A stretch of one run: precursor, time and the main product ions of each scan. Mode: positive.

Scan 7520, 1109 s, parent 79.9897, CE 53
strong (>30%): 60.8247 65.8342

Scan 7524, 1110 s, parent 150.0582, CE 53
strong (>30%): 56.0497 61.0109 92.0029 104.0529 133.0319
medium (5-30%): 73.0410

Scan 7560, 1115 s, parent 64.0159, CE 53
strong (>30%): 64.0184

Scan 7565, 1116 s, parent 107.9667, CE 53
strong (>30%): 51.0203 62.9998 92.0043

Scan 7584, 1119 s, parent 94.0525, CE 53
strong (>30%): 52.0185 55.4065 84.8535 85.4279 92.0358

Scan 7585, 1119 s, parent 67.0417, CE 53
strong (>30%): 56.3896 56.7313

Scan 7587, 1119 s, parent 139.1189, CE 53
strong (>30%): 54.0342 81.0449 92.1103 104.0748 121.0399 122.0717

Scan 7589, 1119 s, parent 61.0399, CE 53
strong (>30%): 61.0399
medium (5-30%): 50.5390 54.8919

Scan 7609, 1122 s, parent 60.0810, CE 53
strong (>30%): 60.0810
medium (5-30%): 60.0446
weak (<5%): 60.0559

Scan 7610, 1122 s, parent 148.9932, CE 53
strong (>30%): 60.2602 61.4340 74.2262 75.5138 90.4917 92.0030 99.4592 139.6697

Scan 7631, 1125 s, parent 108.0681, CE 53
strong (>30%): 50.8238 74.1123 83.9896 100.5055

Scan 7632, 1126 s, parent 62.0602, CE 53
strong (>30%): 62.0603

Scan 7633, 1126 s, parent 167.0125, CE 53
strong (>30%): 62.1087 69.8406 82.8562 84.9594 98.5694 104.0577 109.4652 121.0840 122.4736 146.7402

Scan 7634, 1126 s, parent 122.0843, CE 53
strong (>30%): 75.0756 105.0700
medium (5-30%): 62.9458 91.9999 92.0051 122.0852

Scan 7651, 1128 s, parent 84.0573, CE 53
strong (>30%): 56.0497 84.0555

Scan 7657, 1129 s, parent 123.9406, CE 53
strong (>30%): 59.0679 77.0911 81.0531
medium (5-30%): 67.9078

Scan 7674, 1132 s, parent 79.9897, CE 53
strong (>30%): 80.0371 80.0491

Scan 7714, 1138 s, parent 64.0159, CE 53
strong (>30%): 50.5458 54.0765 59.3184 64.0184

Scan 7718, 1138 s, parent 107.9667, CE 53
strong (>30%): 62.9998 65.9490 82.0680 106.1182

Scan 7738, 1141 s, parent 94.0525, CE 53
strong (>30%): 50.3523 52.0186 63.7868 69.8510 78.0142

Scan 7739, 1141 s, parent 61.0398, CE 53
strong (>30%): 61.0399
medium (5-30%): 56.5012

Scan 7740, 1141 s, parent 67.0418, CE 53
strong (>30%): 56.7449

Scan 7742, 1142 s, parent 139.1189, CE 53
strong (>30%): 92.0032 92.1102
medium (5-30%): 53.2632 82.9281 92.1697 102.7353

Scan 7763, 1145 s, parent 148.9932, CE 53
strong (>30%): 75.2702 81.9523 84.3422 90.3457 107.9669

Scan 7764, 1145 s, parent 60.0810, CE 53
strong (>30%): 60.0811
medium (5-30%): 60.0447
weak (<5%): 60.0559

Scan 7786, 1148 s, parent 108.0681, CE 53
strong (>30%): 57.3587 60.4725 62.9998 67.8000 69.5231 97.4020

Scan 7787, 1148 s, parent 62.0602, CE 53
strong (>30%): 62.0603
medium (5-30%): 51.5479

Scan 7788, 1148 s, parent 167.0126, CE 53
strong (>30%): 61.0807 61.9229 73.8752 92.0048 104.0579 121.0843 145.9049

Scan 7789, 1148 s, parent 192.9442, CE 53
strong (>30%): 51.1640 65.2045 79.6582 81.3012 92.0041 109.2095 122.5778 130.6679 142.4157 159.1595

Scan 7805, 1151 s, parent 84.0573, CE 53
strong (>30%): 51.0160 56.0497

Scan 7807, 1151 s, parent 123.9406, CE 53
strong (>30%): 77.0915
medium (5-30%): 92.0021 103.1186

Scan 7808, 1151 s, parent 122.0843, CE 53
strong (>30%): 75.0756 105.0699
medium (5-30%): 57.0006 122.0843

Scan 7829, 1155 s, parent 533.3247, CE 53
strong (>30%): 86.4473 131.7915 136.2350 149.8372 178.4842 250.2634 313.1129

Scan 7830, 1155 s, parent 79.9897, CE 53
strong (>30%): 52.0851 58.2175 71.5023

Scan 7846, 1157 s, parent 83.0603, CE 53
strong (>30%): 83.0604
medium (5-30%): 51.9514

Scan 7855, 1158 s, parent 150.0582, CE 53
strong (>30%): 56.0497 61.0109 93.0573 104.0527

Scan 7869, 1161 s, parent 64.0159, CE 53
strong (>30%): 55.8453 58.9573 59.6802 62.3745 64.0185

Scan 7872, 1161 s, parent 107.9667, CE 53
strong (>30%): 54.1231 57.2766 61.4132 62.3138 70.5887 72.6886 78.0967 78.4246 98.3167

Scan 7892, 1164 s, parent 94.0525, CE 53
strong (>30%): 52.0185 52.3079 63.1325 64.3763 70.5381 73.1220 78.1830 86.7127

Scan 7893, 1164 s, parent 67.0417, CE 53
strong (>30%): 51.6435 61.6379 62.6734 67.0418

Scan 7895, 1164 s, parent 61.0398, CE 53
strong (>30%): 61.0288 61.0399 61.0844
medium (5-30%): 61.0781

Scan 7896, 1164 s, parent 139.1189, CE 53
strong (>30%): 73.6655 85.0452 92.1100 126.2405
medium (5-30%): 68.3703

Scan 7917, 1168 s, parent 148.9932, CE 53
strong (>30%): 51.8505 59.8189 63.5856 64.0293 70.9036 76.7099 80.1037 92.6532 92.7405 129.2163

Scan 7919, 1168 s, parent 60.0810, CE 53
strong (>30%): 60.0811
medium (5-30%): 60.0446
weak (<5%): 60.0559

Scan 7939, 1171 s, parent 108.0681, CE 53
strong (>30%): 54.1577 55.7293 56.7372 60.4641 62.9999 64.7469 92.0026

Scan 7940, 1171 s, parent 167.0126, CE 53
strong (>30%): 121.0840
medium (5-30%): 51.4788 51.8611 60.8810 64.6778 81.1294 111.7825

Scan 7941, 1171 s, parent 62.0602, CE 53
strong (>30%): 62.0603
medium (5-30%): 53.0623

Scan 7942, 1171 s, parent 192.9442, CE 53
strong (>30%): 52.9702 53.2532 53.7651 84.5305 86.6551 87.8100 104.2814 105.8954 152.0659

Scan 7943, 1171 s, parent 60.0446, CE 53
strong (>30%): 60.0811
medium (5-30%): 60.0446
weak (<5%): 60.0559

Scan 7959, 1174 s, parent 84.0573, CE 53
strong (>30%): 56.0497 57.8044 61.1352 64.2693 78.3644

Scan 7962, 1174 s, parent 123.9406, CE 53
strong (>30%): 77.0911
medium (5-30%): 59.0678 97.8696 102.9906

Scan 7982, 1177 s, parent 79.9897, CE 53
strong (>30%): 54.3148 58.8240 61.1980 67.3108 74.6223

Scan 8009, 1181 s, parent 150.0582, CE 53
strong (>30%): 56.0497 61.0109 104.0531

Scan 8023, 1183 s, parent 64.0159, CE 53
strong (>30%): 64.0183

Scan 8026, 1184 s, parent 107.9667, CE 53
strong (>30%): 54.9162 60.9365 62.9998 92.0022 106.0566

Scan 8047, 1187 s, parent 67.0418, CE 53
strong (>30%): 66.0340 67.0292

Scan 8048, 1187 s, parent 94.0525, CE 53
strong (>30%): 52.0185 54.9077 60.0117

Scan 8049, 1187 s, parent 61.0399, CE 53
strong (>30%): 61.0399
medium (5-30%): 51.5314

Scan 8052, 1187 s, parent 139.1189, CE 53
strong (>30%): 92.1103 107.3496 121.0396 134.4310
medium (5-30%): 53.7506 68.7596

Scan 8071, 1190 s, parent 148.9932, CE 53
strong (>30%): 52.8006 56.7368 57.6299 58.5809 66.6406 71.8033 77.6807 107.9667

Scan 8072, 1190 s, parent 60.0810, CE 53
strong (>30%): 60.0811
medium (5-30%): 60.0447
weak (<5%): 60.0560

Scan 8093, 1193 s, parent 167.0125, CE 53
strong (>30%): 51.1949 103.8568 110.5005 121.0847 123.6183 125.3902 126.0552

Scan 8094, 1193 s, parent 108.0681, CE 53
strong (>30%): 91.0141 92.0043

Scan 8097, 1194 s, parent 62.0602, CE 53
strong (>30%): 62.0603

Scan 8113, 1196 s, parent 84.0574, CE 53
strong (>30%): 56.0498 84.0557

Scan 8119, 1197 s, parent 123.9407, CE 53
strong (>30%): 59.0681 77.0912
medium (5-30%): 73.0064 80.0497 92.0021 115.0003

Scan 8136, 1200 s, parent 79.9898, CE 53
strong (>30%): 53.0220 69.4731 71.9394

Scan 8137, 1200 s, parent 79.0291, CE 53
strong (>30%): 52.0186

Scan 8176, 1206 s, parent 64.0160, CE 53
strong (>30%): 55.1271 59.0569 64.0186

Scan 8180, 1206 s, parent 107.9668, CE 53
strong (>30%): 62.9999 78.0573 92.0014

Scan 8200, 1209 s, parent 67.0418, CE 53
strong (>30%): 50.6835 53.6989 61.4135

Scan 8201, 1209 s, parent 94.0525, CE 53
strong (>30%): 50.2722 59.5428 60.1214 68.0408 68.2835 70.4750 80.9473

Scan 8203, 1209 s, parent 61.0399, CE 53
strong (>30%): 61.0399
medium (5-30%): 51.6809 57.9820

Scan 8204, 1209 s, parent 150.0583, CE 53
strong (>30%): 56.0498 61.0109 122.8630 133.0316

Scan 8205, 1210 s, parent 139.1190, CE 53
strong (>30%): 92.1102
medium (5-30%): 66.0108 91.1230 113.8563

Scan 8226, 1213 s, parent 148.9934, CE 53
strong (>30%): 57.0358 57.0578 93.0235 107.8819 117.9392 126.8672

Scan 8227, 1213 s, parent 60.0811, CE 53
strong (>30%): 60.0811
medium (5-30%): 60.0447
weak (<5%): 60.0560

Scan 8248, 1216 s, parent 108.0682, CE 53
strong (>30%): 62.9999 64.2067

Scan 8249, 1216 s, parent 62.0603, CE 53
strong (>30%): 62.0603

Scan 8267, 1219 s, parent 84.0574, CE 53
strong (>30%): 56.0498

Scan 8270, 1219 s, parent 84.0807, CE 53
strong (>30%): 84.0810
medium (5-30%): 56.0497

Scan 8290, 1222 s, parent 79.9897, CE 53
strong (>30%): 52.8177 72.0066

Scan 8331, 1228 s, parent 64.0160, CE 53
strong (>30%): 64.0183

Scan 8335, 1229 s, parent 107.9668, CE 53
strong (>30%): 53.7593 54.7053 57.9325 59.3574 59.7971 62.9997 63.6076 88.8534 99.7499 103.5229

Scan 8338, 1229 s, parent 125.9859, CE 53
strong (>30%): 50.7298 77.3452 81.3588 95.3658 95.4072 107.4935

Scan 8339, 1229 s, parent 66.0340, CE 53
strong (>30%): 66.0340
weak (<5%): 50.7046 57.8339

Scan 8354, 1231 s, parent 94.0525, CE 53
strong (>30%): 51.2560 52.0186 58.1296 59.7481 59.9047 63.9284

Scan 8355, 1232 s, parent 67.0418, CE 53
strong (>30%): 51.9771 55.8604 56.6145 65.4492

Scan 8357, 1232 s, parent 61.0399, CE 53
strong (>30%): 61.0287 61.0399 61.0845

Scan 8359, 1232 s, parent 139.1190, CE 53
strong (>30%): 92.0032 92.1105 121.0395

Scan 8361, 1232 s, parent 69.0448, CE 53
strong (>30%): 69.0449
weak (<5%): 66.8087

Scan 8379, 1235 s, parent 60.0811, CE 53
strong (>30%): 60.0812
medium (5-30%): 60.0447
weak (<5%): 60.0559

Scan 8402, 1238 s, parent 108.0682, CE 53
strong (>30%): 63.0000 66.0334 98.9338

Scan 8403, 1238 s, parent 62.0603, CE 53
strong (>30%): 62.0603
medium (5-30%): 58.6575

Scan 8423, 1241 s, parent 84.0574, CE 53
strong (>30%): 56.0500 60.9598 72.0891

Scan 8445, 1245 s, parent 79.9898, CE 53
strong (>30%): 62.9999

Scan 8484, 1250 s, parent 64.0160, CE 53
strong (>30%): 52.7023 53.9971 56.2503 57.0818 57.6181 57.7185 59.2514 61.0466 62.2909 64.0185

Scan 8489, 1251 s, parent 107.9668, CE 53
strong (>30%): 63.0000 67.0416 74.6055 79.1294 81.3826 82.5787 99.4839

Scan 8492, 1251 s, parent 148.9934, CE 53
strong (>30%): 68.9987 105.1154 120.0796

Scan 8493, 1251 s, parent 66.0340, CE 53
strong (>30%): 66.0341
weak (<5%): 62.0507

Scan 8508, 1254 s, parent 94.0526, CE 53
strong (>30%): 51.0898 52.0186 52.7226 67.8578 69.6840 70.1302 70.5399 76.2049 82.3764

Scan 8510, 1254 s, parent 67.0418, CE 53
strong (>30%): 53.3147 57.9007 64.6810

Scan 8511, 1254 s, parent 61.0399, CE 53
strong (>30%): 61.0400
medium (5-30%): 53.0500 54.3062

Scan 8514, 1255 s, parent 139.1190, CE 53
strong (>30%): 92.1102
medium (5-30%): 59.9196 76.1090 92.0046 121.0395

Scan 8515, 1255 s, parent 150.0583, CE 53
strong (>30%): 56.0497 61.0109 92.0017 104.0531

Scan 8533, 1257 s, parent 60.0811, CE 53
strong (>30%): 60.0811
medium (5-30%): 60.0447
weak (<5%): 60.0560

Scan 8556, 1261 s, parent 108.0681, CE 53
strong (>30%): 50.0071 54.4292 57.3131 59.7612 66.1054 68.7268 69.4743 80.9125 81.3883

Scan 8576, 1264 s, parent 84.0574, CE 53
strong (>30%): 56.0498 68.9298 77.9195

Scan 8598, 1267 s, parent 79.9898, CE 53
strong (>30%): 51.1257 53.2653 58.2185 58.3794 59.0076

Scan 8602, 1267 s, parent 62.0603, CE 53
strong (>30%): 62.0604
medium (5-30%): 58.0012

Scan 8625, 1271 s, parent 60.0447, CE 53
strong (>30%): 60.0811
medium (5-30%): 60.0447
weak (<5%): 60.0560

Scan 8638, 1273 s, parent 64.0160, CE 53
strong (>30%): 62.2198 64.0184

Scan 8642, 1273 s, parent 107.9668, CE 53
strong (>30%): 62.9999 71.0185 92.0041 99.9943

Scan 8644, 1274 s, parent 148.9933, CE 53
strong (>30%): 53.3278 69.5662 73.9583 90.4956 96.3181 108.3522 126.1020 143.1123

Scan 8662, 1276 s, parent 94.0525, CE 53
strong (>30%): 53.9474 57.7218 75.6924

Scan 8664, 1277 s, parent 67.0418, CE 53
strong (>30%): 50.6264 55.3393 60.2585

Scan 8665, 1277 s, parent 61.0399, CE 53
strong (>30%): 61.0399
medium (5-30%): 51.0476 54.8609

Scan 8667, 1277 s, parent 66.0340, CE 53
strong (>30%): 66.0341

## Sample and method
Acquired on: Thermo Q Exactive Orbitrap
Study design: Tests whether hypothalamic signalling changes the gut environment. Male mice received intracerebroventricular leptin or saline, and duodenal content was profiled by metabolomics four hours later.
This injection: run type: pooled QC; treatment group: Quality Control; sample source: Quality Control; chromatography: HILIC; Merck SeQuant ZIC-HILIC (150 x 2.1 mm, 5 µm); material: Duodenum
Study: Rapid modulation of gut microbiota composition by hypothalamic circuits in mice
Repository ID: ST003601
